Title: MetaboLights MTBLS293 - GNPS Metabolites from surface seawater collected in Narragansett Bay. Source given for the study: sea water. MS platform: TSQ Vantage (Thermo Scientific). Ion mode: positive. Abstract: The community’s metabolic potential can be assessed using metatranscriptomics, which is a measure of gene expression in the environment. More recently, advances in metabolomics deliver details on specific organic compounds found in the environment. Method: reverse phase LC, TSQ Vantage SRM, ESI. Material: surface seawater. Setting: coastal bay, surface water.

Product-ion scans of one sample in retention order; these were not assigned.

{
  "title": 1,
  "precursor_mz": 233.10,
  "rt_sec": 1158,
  "mass_to_charge": [109.043,148.958,173.045,174.135,175.090,183.086,189.137,190.994,192.109,201.090,208.833,215.011,215.967,217.107],
  "RelativeIntensity": [5.1,9.1,16.9,7.0,9.5,6.0,9.8,87.4,6.5,10.8,7.0,26.8,17.2,100.0]
}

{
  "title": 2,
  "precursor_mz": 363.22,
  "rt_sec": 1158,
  "mass_to_charge": [244.942,264.238,277.279,281.080,285.199,293.215,295.217,306.285,313.090,327.337,331.157,335.179,345.002,357.866],
  "RelativeIntensity": [11.1,9.1,10.7,7.8,9.1,6.4,13.1,8.0,22.4,24.2,23.6,5.9,100.0,5.6]
}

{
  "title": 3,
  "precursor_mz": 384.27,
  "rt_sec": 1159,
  "mass_to_charge": [130.996,132.898,173.151,187.222,201.216,271.301,281.268,299.089,317.246,331.226,342.956,348.991,366.126,367.093],
  "RelativeIntensity": [12.5,11.5,12.2,17.6,26.9,12.8,55.9,100.0,43.9,32.1,22.2,27.3,32.2,12.5]
}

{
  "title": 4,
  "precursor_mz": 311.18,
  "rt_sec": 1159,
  "mass_to_charge": [237.052,255.088,265.149,274.947,293.069,294.212],
  "RelativeIntensity": [27.2,35.9,2.7,3.7,100.0,2.0]
}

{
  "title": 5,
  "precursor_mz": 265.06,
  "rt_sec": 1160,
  "mass_to_charge": [140.901,151.926,152.998,165.024,165.930,166.962,170.962,188.976,193.070,209.071,214.964,228.981,233.145,247.167],
  "RelativeIntensity": [9.2,34.6,22.6,21.8,6.5,12.6,100.0,34.6,5.1,5.6,30.3,16.0,15.2,43.3]
}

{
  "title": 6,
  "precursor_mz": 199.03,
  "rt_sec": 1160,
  "mass_to_charge": [68.927,80.959,83.004,92.961,94.953,96.968,99.914,106.942,110.960,114.038,120.928,128.026,157.918,181.113],
  "RelativeIntensity": [39.3,46.3,100.0,41.9,42.6,76.3,35.7,47.1,46.6,37.2,59.1,30.2,64.4,47.7]
}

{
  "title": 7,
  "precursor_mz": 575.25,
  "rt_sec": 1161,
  "mass_to_charge": [168.890,239.202,257.220,343.250,344.324,349.201,394.993,409.002,455.354,477.225,487.249,533.863,539.209,557.193],
  "RelativeIntensity": [8.4,30.1,38.5,16.2,4.9,42.9,22.9,19.4,9.8,7.2,5.3,6.2,4.4,100.0]
}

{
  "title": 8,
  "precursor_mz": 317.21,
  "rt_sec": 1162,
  "mass_to_charge": [118.922,187.063,199.113,203.137,215.118,229.188,245.241,263.300,271.303,275.062,275.972,281.269,299.178,308.071],
  "RelativeIntensity": [4.8,16.9,4.8,5.0,6.5,4.6,4.5,8.9,11.1,7.5,4.8,21.7,100.0,4.4]
}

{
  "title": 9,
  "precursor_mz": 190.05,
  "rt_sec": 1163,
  "mass_to_charge": [145.048,149.056,162.025,169.150,173.116],
  "RelativeIntensity": [9.0,100.0,2.5,13.4,2.7]
}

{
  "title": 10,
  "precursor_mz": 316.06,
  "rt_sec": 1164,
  "mass_to_charge": [142.976,166.935,188.844,192.153,196.159,204.092,241.079,241.960,245.162,259.302,272.163,274.097,275.056,298.081],
  "RelativeIntensity": [31.8,21.9,20.8,24.5,21.6,20.0,18.9,25.3,24.4,22.7,37.1,100.0,26.4,51.8]
}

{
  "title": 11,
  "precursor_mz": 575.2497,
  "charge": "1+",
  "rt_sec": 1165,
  "mass_to_charge": [215.243,239.160,257.245,258.167,332.052,349.193,350.166,395.038,396.165,410.164,540.316,557.212,558.313,559.063],
  "RelativeIntensity": [5.0,12.8,5.8,9.8,8.6,32.9,27.8,19.6,10.9,5.9,5.0,43.7,100.0,5.1]
}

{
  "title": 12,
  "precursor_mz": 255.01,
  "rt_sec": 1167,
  "mass_to_charge": [87.891,100.099,130.076,168.007,176.841,209.140,210.962,212.976,213.950,223.132,226.943,236.006,237.092,238.135],
  "RelativeIntensity": [100.0,3.0,9.6,3.1,2.1,6.6,4.8,4.5,2.9,2.5,4.8,9.9,19.2,2.3]
}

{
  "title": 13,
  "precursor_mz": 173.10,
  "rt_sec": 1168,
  "mass_to_charge": [66.881,94.918,105.078,117.068,128.944,130.145,131.008,131.868,142.957,144.969,152.020,154.968,158.167,160.914],
  "RelativeIntensity": [3.0,59.2,2.9,3.8,10.6,9.0,13.8,59.9,21.3,100.0,6.0,18.9,3.0,3.3]
}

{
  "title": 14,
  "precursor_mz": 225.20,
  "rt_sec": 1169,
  "mass_to_charge": [99.989,104.962,109.124,143.112,166.034,177.132,178.017,178.966,183.948,193.078,204.818,206.860,210.198,212.943],
  "RelativeIntensity": [81.7,7.5,5.5,4.7,5.9,15.9,15.5,100.0,22.2,6.7,9.0,6.1,4.8,5.1]
}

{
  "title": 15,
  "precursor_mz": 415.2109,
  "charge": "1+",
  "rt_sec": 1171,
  "mass_to_charge": [119.056,127.020,133.071,199.230,246.999,258.999,273.019,277.253,278.890,293.044,294.978,368.973,376.850,397.091],
  "RelativeIntensity": [100.0,14.1,23.0,7.3,8.5,7.0,5.1,23.7,5.4,6.3,65.4,8.8,11.1,26.4]
}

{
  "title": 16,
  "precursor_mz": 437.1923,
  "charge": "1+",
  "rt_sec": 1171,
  "mass_to_charge": [167.983,280.252,301.075,303.125,362.894,377.273,391.043,392.198,400.245,404.189,405.298,408.902,419.107,420.365],
  "RelativeIntensity": [6.0,6.0,9.6,100.0,6.3,32.1,86.7,32.4,13.4,6.1,13.8,10.1,41.9,15.6]
}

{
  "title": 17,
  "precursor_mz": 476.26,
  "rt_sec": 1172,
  "mass_to_charge": [254.055,313.890,317.121,386.949,415.345,416.118,417.322,431.952,441.263,449.083,456.160,457.976,458.782,459.378],
  "RelativeIntensity": [58.8,69.1,22.7,54.4,39.7,34.1,60.1,33.5,49.4,44.1,55.0,100.0,27.1,85.9]
}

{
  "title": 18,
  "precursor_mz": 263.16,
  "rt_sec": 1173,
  "mass_to_charge": [135.105,147.032,161.161,177.119,179.006,203.119,207.079,209.165,216.996,227.119,231.280,233.183,235.248,245.119],
  "RelativeIntensity": [10.3,11.2,19.6,12.0,8.9,6.9,12.5,8.6,26.8,34.9,4.7,4.9,7.0,100.0]
}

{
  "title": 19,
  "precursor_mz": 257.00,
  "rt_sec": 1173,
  "mass_to_charge": [87.904,89.911,136.977,173.071,191.168,193.991,195.021,215.915,224.986,228.061,229.202,238.115,239.138,241.134],
  "RelativeIntensity": [100.0,27.3,2.6,4.7,2.7,7.0,4.6,7.4,9.1,2.6,6.1,8.9,37.0,6.3]
}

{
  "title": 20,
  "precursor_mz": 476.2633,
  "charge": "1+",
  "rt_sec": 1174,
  "mass_to_charge": [238.208,312.237,374.699,387.282,415.956,417.160,431.041,432.016,432.652,433.197,435.033,437.261,459.058,459.955],
  "RelativeIntensity": [16.6,28.0,16.5,14.6,13.4,24.2,63.7,38.7,22.6,12.8,14.3,17.3,100.0,11.8]
}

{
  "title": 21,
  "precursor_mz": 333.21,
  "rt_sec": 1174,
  "mass_to_charge": [130.987,155.022,163.105,165.112,187.170,197.193,223.264,251.071,263.001,265.899,287.270,291.887,297.232,315.175],
  "RelativeIntensity": [11.7,33.9,13.3,15.5,6.6,6.4,13.6,7.6,10.5,8.6,11.9,13.0,39.6,100.0]
}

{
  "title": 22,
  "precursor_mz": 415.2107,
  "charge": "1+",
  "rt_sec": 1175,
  "mass_to_charge": [118.932,120.117,126.968,128.026,132.972,151.061,247.243,277.146,277.921,280.105,295.022,296.089,375.208,398.073],
  "RelativeIntensity": [100.0,41.7,9.0,8.2,12.7,7.3,5.1,6.2,4.9,7.8,18.6,28.3,5.1,20.1]
}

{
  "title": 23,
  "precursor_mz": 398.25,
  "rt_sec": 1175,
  "mass_to_charge": [134.958,174.886,260.928,265.092,271.066,285.290,292.139,295.325,327.209,345.117,349.244,351.911,353.302,363.019],
  "RelativeIntensity": [18.8,23.5,20.5,65.1,30.9,18.4,37.1,20.1,47.3,100.0,21.0,54.5,37.9,73.0]
}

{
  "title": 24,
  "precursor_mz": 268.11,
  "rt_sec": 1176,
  "mass_to_charge": [100.130,137.175,185.065,185.865,212.119,213.162,218.223,223.004,224.183,225.865,226.863,246.994,247.759,250.118],
  "RelativeIntensity": [15.9,8.9,11.5,5.7,12.7,6.4,9.9,81.3,13.7,10.5,61.9,11.8,8.7,100.0]
}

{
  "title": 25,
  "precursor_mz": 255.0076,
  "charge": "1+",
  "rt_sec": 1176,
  "mass_to_charge": [87.878,88.975,130.047,173.191,194.129,197.151,200.011,213.127,214.077,215.109,219.261,237.111,238.066,244.248],
  "RelativeIntensity": [100.0,51.8,21.2,6.5,12.0,6.1,6.1,8.3,13.7,9.7,9.7,58.1,24.8,8.2]
}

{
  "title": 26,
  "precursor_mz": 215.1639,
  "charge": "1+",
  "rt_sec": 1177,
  "mass_to_charge": [119.137,170.870,173.046,173.837,179.079,183.012,186.956,194.192,197.019,203.155],
  "RelativeIntensity": [2.3,5.9,6.8,10.5,2.1,2.4,6.6,12.2,100.0,6.9]
}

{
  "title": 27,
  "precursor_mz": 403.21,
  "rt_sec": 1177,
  "mass_to_charge": [182.947,208.951,227.176,233.031,275.345,281.229,316.786,334.090,336.711,342.742,347.366,357.060,385.202,386.086],
  "RelativeIntensity": [6.0,7.3,13.4,4.0,6.4,11.8,5.0,6.7,16.5,15.2,4.0,14.6,100.0,3.9]
}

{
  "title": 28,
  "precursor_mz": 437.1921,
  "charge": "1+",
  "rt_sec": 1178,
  "mass_to_charge": [169.173,282.066,303.055,303.688,305.168,368.029,377.254,378.154,392.091,392.997,403.162,408.928,410.145,419.978],
  "RelativeIntensity": [10.3,29.7,100.0,6.3,10.4,11.6,14.1,10.2,37.3,8.1,6.9,8.2,31.0,10.7]
}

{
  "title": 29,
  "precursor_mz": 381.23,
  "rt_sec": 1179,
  "mass_to_charge": [168.834,194.968,233.034,247.060,253.252,307.258,323.343,329.270,330.940,340.091,345.144,349.304,363.014,364.020],
  "RelativeIntensity": [8.3,8.1,7.4,7.7,6.2,9.3,9.6,10.2,24.4,8.7,21.7,20.4,100.0,17.5]
}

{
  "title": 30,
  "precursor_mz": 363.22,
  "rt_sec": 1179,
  "mass_to_charge": [148.993,163.088,217.118,229.129,230.924,249.078,277.174,291.217,303.238,313.203,327.200,331.256,336.689,345.209],
  "RelativeIntensity": [6.4,12.0,31.3,6.8,10.6,7.8,8.4,8.4,6.9,24.7,48.9,9.2,12.2,100.0]
}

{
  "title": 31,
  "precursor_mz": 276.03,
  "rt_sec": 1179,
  "mass_to_charge": [80.957,122.949,145.119,150.024,168.884,170.082,173.156,176.171,202.110,230.248,234.729,248.079,258.164,259.226],
  "RelativeIntensity": [4.6,5.8,5.2,13.7,3.1,12.8,5.1,5.6,5.4,11.8,100.0,5.6,52.8,14.7]
}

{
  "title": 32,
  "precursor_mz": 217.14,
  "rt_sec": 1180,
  "mass_to_charge": [98.899,127.074,135.058,144.924,146.959,151.956,157.076,170.822,174.935,175.833,185.007,189.219,199.087,203.083],
  "RelativeIntensity": [2.1,2.6,2.8,2.8,2.4,4.3,21.8,4.0,30.0,14.2,100.0,2.3,14.2,9.3]
}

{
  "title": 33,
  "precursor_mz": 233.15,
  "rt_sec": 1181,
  "mass_to_charge": [119.148,140.091,148.819,151.036,156.140,174.951,187.093,189.082,190.913,208.944,211.946,215.230,216.153,217.164],
  "RelativeIntensity": [7.7,3.3,4.7,11.4,3.5,3.7,9.4,6.8,100.0,4.8,6.0,23.6,12.3,4.9]
}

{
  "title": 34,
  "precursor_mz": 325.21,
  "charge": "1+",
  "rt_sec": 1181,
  "mass_to_charge": [213.225,268.131,269.188,307.130],
  "RelativeIntensity": [2.5,33.5,100.0,4.2]
}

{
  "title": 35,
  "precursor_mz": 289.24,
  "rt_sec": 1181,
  "mass_to_charge": [144.906,163.121,196.064,215.104,221.157,233.080,244.004,246.866,247.812,253.118,257.077,259.125,271.075,272.268],
  "RelativeIntensity": [58.3,9.4,9.8,19.2,21.0,18.1,9.1,17.2,57.0,16.2,21.2,12.9,100.0,16.9]
}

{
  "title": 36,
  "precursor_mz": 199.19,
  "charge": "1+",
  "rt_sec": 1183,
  "mass_to_charge": [69.020,80.983,82.981,83.922,97.030,98.011,129.165,143.022,157.070,157.942,163.188,167.050,178.157,181.149],
  "RelativeIntensity": [7.2,5.0,5.8,5.3,8.3,11.2,10.0,6.1,5.7,100.0,7.4,8.8,13.3,59.8]
}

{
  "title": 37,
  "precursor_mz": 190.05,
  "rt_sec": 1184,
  "mass_to_charge": [119.085,145.059,148.953,158.114,172.046,173.055,174.176,174.909,177.873,180.802],
  "RelativeIntensity": [5.6,4.4,100.0,2.3,6.0,10.9,2.8,3.5,2.3,3.0]
}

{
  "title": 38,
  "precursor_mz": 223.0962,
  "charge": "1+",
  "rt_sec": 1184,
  "mass_to_charge": [165.114,176.969,177.963,182.835,202.987,206.165],
  "RelativeIntensity": [9.1,24.3,100.0,22.8,3.1,2.6]
}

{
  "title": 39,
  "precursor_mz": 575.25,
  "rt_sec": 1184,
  "mass_to_charge": [239.187,316.929,318.915,320.042,320.901,331.312,343.145,349.061,361.803,395.457,408.984,529.192,539.005,557.280],
  "RelativeIntensity": [14.2,8.5,29.8,12.2,21.0,8.4,4.8,54.4,10.1,15.3,8.8,4.8,4.7,100.0]
}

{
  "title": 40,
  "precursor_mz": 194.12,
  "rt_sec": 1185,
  "mass_to_charge": [58.021,134.929,137.905,151.928,152.878,159.081,166.168,170.953,173.038,176.117,177.122,181.923],
  "RelativeIntensity": [6.0,32.9,2.5,5.1,100.0,2.2,2.4,3.1,2.3,4.4,2.6,8.1]
}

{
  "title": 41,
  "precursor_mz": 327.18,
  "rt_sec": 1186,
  "mass_to_charge": [98.979,171.184,174.852,216.893,233.154,250.927,256.159,267.077,270.280,271.236,284.995,285.978,291.261,309.205],
  "RelativeIntensity": [3.0,3.5,26.5,3.6,3.6,100.0,3.4,4.4,7.0,5.3,3.7,4.2,7.4,13.2]
}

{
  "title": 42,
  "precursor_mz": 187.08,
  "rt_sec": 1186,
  "mass_to_charge": [87.957,96.925,108.947,114.921,124.946,127.068,130.048,130.872,141.116,142.963,145.898,154.997,159.125,168.971],
  "RelativeIntensity": [8.2,6.8,100.0,7.7,8.2,8.4,3.7,10.0,10.1,8.7,33.6,23.8,9.0,19.6]
}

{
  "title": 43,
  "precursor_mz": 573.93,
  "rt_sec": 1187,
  "mass_to_charge": [255.098,316.851,317.897,318.948,320.020,359.353,404.865,493.252,513.078,516.451,519.286,527.204,550.563,555.095],
  "RelativeIntensity": [3.9,9.9,27.4,100.0,7.5,11.3,3.0,2.9,3.4,5.7,3.6,12.0,4.0,2.9]
}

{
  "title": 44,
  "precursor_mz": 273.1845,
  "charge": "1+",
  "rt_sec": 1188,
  "mass_to_charge": [133.011,167.007,173.048,195.198,199.124,213.251,227.223,228.001,231.174,232.072,240.990,245.299,246.041,255.100],
  "RelativeIntensity": [44.6,50.3,5.5,4.8,5.5,14.6,9.3,100.0,3.8,5.4,8.9,4.2,4.2,50.3]
}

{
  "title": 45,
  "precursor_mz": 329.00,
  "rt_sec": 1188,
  "mass_to_charge": [99.043,174.942,177.032,250.980,252.877,269.174,270.221,283.224,293.303,297.276,308.211,310.163,311.012],
  "RelativeIntensity": [3.8,11.3,5.3,44.5,100.0,2.5,2.1,3.0,3.3,2.1,2.2,2.7,10.1]
}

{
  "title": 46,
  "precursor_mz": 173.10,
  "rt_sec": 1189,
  "mass_to_charge": [66.976,94.938,116.989,128.991,130.029,130.996,131.941,141.151,143.083,144.993,151.952,155.018,157.947],
  "RelativeIntensity": [7.8,54.0,2.8,7.3,6.5,11.2,79.0,3.3,24.4,100.0,11.7,20.1,2.5]
}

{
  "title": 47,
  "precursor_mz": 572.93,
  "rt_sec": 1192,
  "mass_to_charge": [269.199,279.001,316.882,317.919,318.891,348.186,383.085,442.857,514.047,554.389,555.112,557.162],
  "RelativeIntensity": [2.1,3.6,29.3,13.0,100.0,3.8,2.7,4.6,2.9,2.8,3.3,2.3]
}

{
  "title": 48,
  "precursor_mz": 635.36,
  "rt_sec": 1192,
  "mass_to_charge": [254.986,295.265,311.361,352.904,419.096,436.926,455.297,473.323,525.229,571.147,587.218,599.076,614.109,617.657],
  "RelativeIntensity": [7.9,6.9,31.6,7.1,18.6,6.1,100.0,7.5,6.3,13.1,19.5,6.2,20.2,6.0]
}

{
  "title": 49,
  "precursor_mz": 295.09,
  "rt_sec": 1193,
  "mass_to_charge": [200.986,202.015,216.953,218.940,235.039,277.125],
  "RelativeIntensity": [100.0,4.0,22.1,4.9,4.8,2.5]
}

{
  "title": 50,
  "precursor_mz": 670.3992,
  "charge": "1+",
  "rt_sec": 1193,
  "mass_to_charge": [330.331,440.710,474.509,484.993,547.594,625.337,635.500,637.837,653.299,654.281],
  "RelativeIntensity": [31.2,4.6,30.1,13.5,14.3,17.6,3.2,100.0,5.7,6.9]
}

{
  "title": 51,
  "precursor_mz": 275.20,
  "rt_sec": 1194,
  "mass_to_charge": [118.999,173.088,183.124,189.239,190.859,201.112,215.226,217.200,230.195,231.154,234.053,239.217,257.220,258.182],
  "RelativeIntensity": [39.6,42.1,26.7,20.7,27.3,26.8,27.6,33.7,38.6,33.4,24.4,100.0,96.1,27.9]
}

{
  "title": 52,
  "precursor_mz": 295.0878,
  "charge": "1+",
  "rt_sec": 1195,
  "mass_to_charge": [200.974,202.029,216.958,218.040,219.074,235.051],
  "RelativeIntensity": [100.0,38.3,20.4,6.9,2.9,3.8]
}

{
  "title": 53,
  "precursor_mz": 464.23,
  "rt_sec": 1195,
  "mass_to_charge": [219.037,286.167,307.238,334.692,384.352,392.000,418.116,419.286,423.280,428.104,435.134,445.233,447.181],
  "RelativeIntensity": [24.3,7.5,49.2,17.5,66.3,6.1,21.6,14.0,29.3,100.0,13.9,81.5,62.3]
}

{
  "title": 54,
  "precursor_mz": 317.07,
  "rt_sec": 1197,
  "mass_to_charge": [164.976,182.993,205.071,242.253,254.968,257.105,259.125,271.177,272.307,273.251,275.874,281.167,296.212,299.315],
  "RelativeIntensity": [8.5,17.2,12.9,13.1,11.3,17.6,11.3,30.9,10.7,12.7,9.8,41.0,17.4,100.0]
}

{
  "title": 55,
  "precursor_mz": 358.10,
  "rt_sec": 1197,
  "mass_to_charge": [195.995,210.044,254.174,281.286,294.901,313.088,316.871,319.194,339.282,340.214],
  "RelativeIntensity": [3.0,4.8,5.6,2.2,2.2,2.0,100.0,2.2,18.8,25.5]
}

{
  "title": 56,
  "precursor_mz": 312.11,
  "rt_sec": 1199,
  "mass_to_charge": [102.035,134.955,204.150,209.880,211.035,219.174,228.154,229.971,232.115,259.260,262.124,266.119,270.925,294.207],
  "RelativeIntensity": [21.1,21.3,60.8,38.7,22.9,21.3,51.7,54.2,22.2,22.6,22.3,43.5,100.0,70.9]
}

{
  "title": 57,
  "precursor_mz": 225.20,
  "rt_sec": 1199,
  "mass_to_charge": [100.017,121.082,143.079,161.163,165.145,165.934,174.988,178.942,183.912,189.203,195.210,207.154,208.082,212.854],
  "RelativeIntensity": [100.0,13.8,5.8,5.7,10.6,6.7,13.0,26.3,35.0,9.3,5.7,47.0,12.1,6.1]
}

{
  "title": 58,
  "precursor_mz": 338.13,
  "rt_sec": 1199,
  "mass_to_charge": [163.056,194.914,215.225,240.158,241.149,256.268,277.173,293.190,294.996,296.179,296.976,319.283,320.294,321.321],
  "RelativeIntensity": [2.5,3.5,2.7,3.5,3.0,3.8,5.3,5.7,100.0,3.5,10.1,2.5,9.0,8.0]
}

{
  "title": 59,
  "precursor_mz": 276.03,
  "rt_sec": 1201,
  "mass_to_charge": [90.946,116.118,151.116,165.101,169.950,179.870,196.128,197.225,214.951,218.154,219.823,234.991,258.105,259.036],
  "RelativeIntensity": [5.8,4.4,5.2,4.5,8.6,3.4,9.3,10.5,4.2,5.0,7.9,100.0,44.6,22.6]
}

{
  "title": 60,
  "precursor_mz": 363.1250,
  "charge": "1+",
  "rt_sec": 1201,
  "mass_to_charge": [187.218,251.121,257.033,264.934,267.253,281.098,295.092,305.300,320.970,335.282,342.864,344.097,344.754,345.268],
  "RelativeIntensity": [6.1,6.0,15.0,8.9,6.3,11.0,100.0,9.6,6.2,8.3,7.2,6.4,10.1,20.2]
}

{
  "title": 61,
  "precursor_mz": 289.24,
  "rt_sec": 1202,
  "mass_to_charge": [188.993,193.168,204.064,221.138,229.165,243.014,247.205,247.865,259.088,261.089,266.047,268.033,271.134,272.164],
  "RelativeIntensity": [12.6,18.5,22.8,36.1,13.9,21.3,10.8,72.3,16.3,41.0,27.0,18.0,100.0,28.9]
}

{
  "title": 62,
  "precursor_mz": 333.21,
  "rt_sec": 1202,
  "mass_to_charge": [145.032,149.001,209.268,213.075,233.066,251.284,274.272,279.065,287.061,289.021,297.291,302.935,315.113,319.078],
  "RelativeIntensity": [5.5,10.5,3.8,7.3,4.3,3.2,3.0,2.7,5.0,4.0,15.2,3.5,100.0,6.5]
}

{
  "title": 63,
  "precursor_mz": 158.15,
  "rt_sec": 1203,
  "mass_to_charge": [56.957,76.031,88.045,101.963,106.969,112.030,116.008,116.869,140.086,140.997],
  "RelativeIntensity": [5.6,5.2,3.2,100.0,5.7,5.1,3.4,56.9,4.8,4.5]
}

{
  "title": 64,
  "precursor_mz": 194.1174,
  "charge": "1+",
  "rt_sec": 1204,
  "mass_to_charge": [153.910,166.014,166.999,179.047,180.032],
  "RelativeIntensity": [10.1,100.0,50.2,18.7,9.2]
}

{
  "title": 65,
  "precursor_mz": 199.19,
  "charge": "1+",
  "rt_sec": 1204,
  "mass_to_charge": [80.061,80.923,82.875,96.002,96.975,97.966,106.975,111.127,121.010,121.849,157.140,157.919,178.076,181.078],
  "RelativeIntensity": [9.0,12.0,11.5,9.5,13.5,14.5,11.9,10.1,10.3,9.2,12.8,100.0,11.0,39.5]
}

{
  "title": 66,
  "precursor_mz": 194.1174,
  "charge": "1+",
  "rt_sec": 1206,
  "mass_to_charge": [166.022,179.021],
  "RelativeIntensity": [100.0,18.4]
}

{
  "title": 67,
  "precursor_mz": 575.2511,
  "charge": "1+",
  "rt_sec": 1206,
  "mass_to_charge": [239.278,257.000,318.916,320.722,322.090,331.379,342.827,349.240,394.955,408.899,413.162,476.996,522.039,557.256],
  "RelativeIntensity": [9.1,11.5,11.4,12.8,11.6,24.9,5.6,42.7,9.3,8.7,4.4,4.7,6.7,100.0]
}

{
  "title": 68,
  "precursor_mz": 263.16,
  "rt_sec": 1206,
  "mass_to_charge": [111.001,118.919,127.037,129.026,135.106,161.091,189.011,199.081,203.000,209.057,217.051,227.101,235.123,245.121],
  "RelativeIntensity": [36.6,43.6,19.3,18.7,26.3,17.8,14.1,34.3,12.1,19.1,37.8,17.4,10.9,100.0]
}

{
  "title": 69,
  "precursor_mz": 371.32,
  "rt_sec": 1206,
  "mass_to_charge": [128.975,146.917,239.281,240.778,251.127,259.052,312.160,327.232,330.177,332.995,335.193,342.883,353.067,354.202],
  "RelativeIntensity": [61.9,49.8,16.5,16.7,12.6,100.0,15.1,11.6,9.8,11.3,12.0,10.4,48.3,14.3]
}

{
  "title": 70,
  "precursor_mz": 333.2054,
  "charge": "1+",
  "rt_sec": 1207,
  "mass_to_charge": [149.012,162.062,174.079,224.243,237.263,255.950,274.122,274.930,279.173,289.991,298.038,302.169,316.276,317.046],
  "RelativeIntensity": [100.0,11.9,10.1,10.6,10.7,62.6,18.7,10.8,35.4,20.3,21.0,11.9,41.8,48.0]
}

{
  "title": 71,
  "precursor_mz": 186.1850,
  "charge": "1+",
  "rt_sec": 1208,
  "mass_to_charge": [87.916,97.004,104.945,114.933,127.078,128.826,130.067,131.018,141.090,143.050,145.099,145.876,154.988,169.027],
  "RelativeIntensity": [13.9,5.8,2.5,4.4,3.6,2.9,30.9,100.0,6.5,10.8,7.1,25.4,11.5,13.0]
}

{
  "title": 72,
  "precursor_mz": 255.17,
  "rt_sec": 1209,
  "mass_to_charge": [87.915,119.016,130.149,157.136,171.022,185.130,195.019,197.141,199.177,211.099,212.089,213.088,221.915,237.219],
  "RelativeIntensity": [100.0,12.6,11.0,11.7,19.8,10.8,13.5,65.9,22.6,49.2,15.6,70.4,9.6,52.9]
}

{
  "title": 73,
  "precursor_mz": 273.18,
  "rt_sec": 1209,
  "mass_to_charge": [133.113,149.110,167.059,177.162,189.218,194.935,211.061,213.116,214.233,215.033,227.147,227.863,245.284,255.164],
  "RelativeIntensity": [16.0,6.2,17.1,4.1,4.9,3.9,6.8,14.1,4.9,6.1,28.3,100.0,4.0,31.2]
}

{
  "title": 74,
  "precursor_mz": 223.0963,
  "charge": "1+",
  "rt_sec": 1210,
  "mass_to_charge": [164.949,176.946,177.974,182.897,205.155,206.100,207.016],
  "RelativeIntensity": [9.5,28.0,100.0,33.5,2.4,3.6,2.9]
}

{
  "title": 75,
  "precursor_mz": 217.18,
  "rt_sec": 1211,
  "mass_to_charge": [73.014,114.923,117.016,127.120,131.122,142.977,157.004,159.136,171.179,175.046,175.852,184.971,199.055,217.182],
  "RelativeIntensity": [17.4,23.3,24.8,15.2,11.6,11.8,74.7,11.8,20.1,49.8,100.0,69.7,72.9,50.5]
}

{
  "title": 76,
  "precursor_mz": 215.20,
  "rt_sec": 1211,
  "mass_to_charge": [97.057,109.053,123.149,145.118,154.826,169.002,172.880,173.911,179.127,183.062,187.137,197.112,198.035,201.062],
  "RelativeIntensity": [3.7,12.7,3.7,3.3,4.5,2.3,4.1,24.4,25.2,8.3,3.3,100.0,12.0,3.3]
}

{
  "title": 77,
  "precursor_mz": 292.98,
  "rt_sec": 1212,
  "mass_to_charge": [100.918,219.279,220.215,222.246,223.248,237.100,247.093,250.929,251.874,269.193,272.198,274.250,274.980,276.113],
  "RelativeIntensity": [7.0,100.0,19.4,10.8,7.3,7.9,8.2,43.2,25.1,12.5,9.5,14.2,42.3,6.6]
}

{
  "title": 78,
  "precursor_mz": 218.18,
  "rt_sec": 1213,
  "mass_to_charge": [88.019,118.025,135.957,145.846,157.079,158.095,162.055,174.012,176.071,176.841,185.900,190.144,200.097,208.844],
  "RelativeIntensity": [14.9,9.2,14.6,14.1,15.4,28.4,14.0,12.7,64.0,100.0,13.0,14.0,45.6,12.1]
}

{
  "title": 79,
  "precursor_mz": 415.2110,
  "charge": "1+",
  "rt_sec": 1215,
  "mass_to_charge": [119.015,126.993,132.990,144.984,186.785,246.992,251.091,259.094,277.098,279.120,295.060,302.312,379.006,397.300],
  "RelativeIntensity": [100.0,14.6,29.6,3.8,3.5,5.8,9.7,7.1,13.3,11.6,49.1,6.0,4.3,11.1]
}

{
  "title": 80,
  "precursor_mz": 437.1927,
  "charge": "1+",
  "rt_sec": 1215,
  "mass_to_charge": [239.052,243.186,259.138,293.240,300.911,303.103,304.248,377.207,381.353,391.012,391.996,396.381,401.077,407.316],
  "RelativeIntensity": [15.3,8.7,5.7,6.1,7.1,100.0,12.8,5.4,4.7,43.5,25.1,3.8,6.8,4.2]
}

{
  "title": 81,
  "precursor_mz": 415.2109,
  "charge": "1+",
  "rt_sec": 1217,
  "mass_to_charge": [118.997,119.967,126.973,132.978,134.018,247.019,252.199,260.072,276.895,278.007,280.167,295.030,296.156,398.211],
  "RelativeIntensity": [100.0,50.9,14.4,23.3,7.1,8.3,16.2,5.1,14.4,11.9,15.1,28.3,46.1,5.6]
}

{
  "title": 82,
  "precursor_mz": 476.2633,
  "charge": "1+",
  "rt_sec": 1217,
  "mass_to_charge": [259.012,288.985,291.180,335.018,349.200,356.068,398.919,400.251,414.818,415.399,431.910,432.977,440.999,458.054],
  "RelativeIntensity": [6.8,8.8,5.9,6.5,14.1,7.5,10.1,16.3,27.6,33.6,100.0,6.9,6.8,65.5]
}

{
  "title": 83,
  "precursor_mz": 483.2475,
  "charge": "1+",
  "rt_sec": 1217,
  "mass_to_charge": [215.220,277.094,295.241,348.995,366.950,375.088,391.327,397.283,415.123,441.920,445.334,447.123,451.176,465.283],
  "RelativeIntensity": [2.7,2.7,5.0,3.4,2.7,4.4,5.2,8.4,100.0,3.5,10.0,10.3,4.1,9.0]
}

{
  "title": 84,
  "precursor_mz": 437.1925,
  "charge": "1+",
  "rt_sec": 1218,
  "mass_to_charge": [259.154,303.088,304.067,305.086,377.112,392.194,407.130,407.948],
  "RelativeIntensity": [3.1,100.0,19.7,2.5,4.2,2.7,8.3,4.6]
}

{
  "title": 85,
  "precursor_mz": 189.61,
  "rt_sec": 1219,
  "mass_to_charge": [97.000,119.084,129.117,133.986,143.037,144.927,146.966,148.029,149.028,157.055,169.013,171.041,173.032,175.075],
  "RelativeIntensity": [4.4,4.2,15.5,3.6,5.6,3.5,13.2,10.3,9.6,19.6,100.0,24.0,5.1,3.3]
}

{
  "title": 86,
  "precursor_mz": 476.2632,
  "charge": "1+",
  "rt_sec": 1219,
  "mass_to_charge": [217.102,271.219,338.339,395.451,404.954,409.009,415.040,416.129,418.863,431.510,432.211,433.045,458.302,459.162],
  "RelativeIntensity": [13.8,17.2,9.8,11.0,12.9,24.7,12.3,40.5,13.0,15.3,34.6,100.0,65.8,58.7]
}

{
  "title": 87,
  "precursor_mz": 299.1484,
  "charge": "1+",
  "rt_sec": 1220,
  "mass_to_charge": [107.039,118.985,129.070,135.016,147.002,164.924,173.114,203.030,215.152,257.187,263.254,281.124],
  "RelativeIntensity": [2.9,2.8,9.0,24.8,10.2,100.0,4.3,3.5,4.1,3.1,4.3,21.0]
}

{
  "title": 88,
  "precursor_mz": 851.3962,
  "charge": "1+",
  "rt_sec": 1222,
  "mass_to_charge": [437.124,438.263],
  "RelativeIntensity": [100.0,86.5]
}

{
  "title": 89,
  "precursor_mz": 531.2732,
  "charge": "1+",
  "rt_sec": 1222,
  "mass_to_charge": [171.011,205.127,220.121,235.110,237.095,243.164,261.260,277.129,279.260,307.065,397.051,411.112,495.332,513.243],
  "RelativeIntensity": [6.2,10.0,35.0,100.0,23.6,27.7,6.8,8.7,9.3,84.3,42.8,96.1,8.5,7.1]
}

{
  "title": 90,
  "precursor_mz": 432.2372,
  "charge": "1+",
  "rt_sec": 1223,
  "mass_to_charge": [233.056,300.284,367.071,417.071],
  "RelativeIntensity": [2.4,61.1,100.0,36.8]
}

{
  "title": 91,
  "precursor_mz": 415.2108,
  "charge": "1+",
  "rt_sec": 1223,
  "mass_to_charge": [118.972,119.953,120.961,132.930,134.039,278.112,278.999,280.165,281.091,295.112,296.068,297.051,350.282,399.221],
  "RelativeIntensity": [100.0,60.7,21.2,12.2,13.4,13.3,15.3,8.8,9.6,27.4,33.2,42.2,10.0,18.5]
}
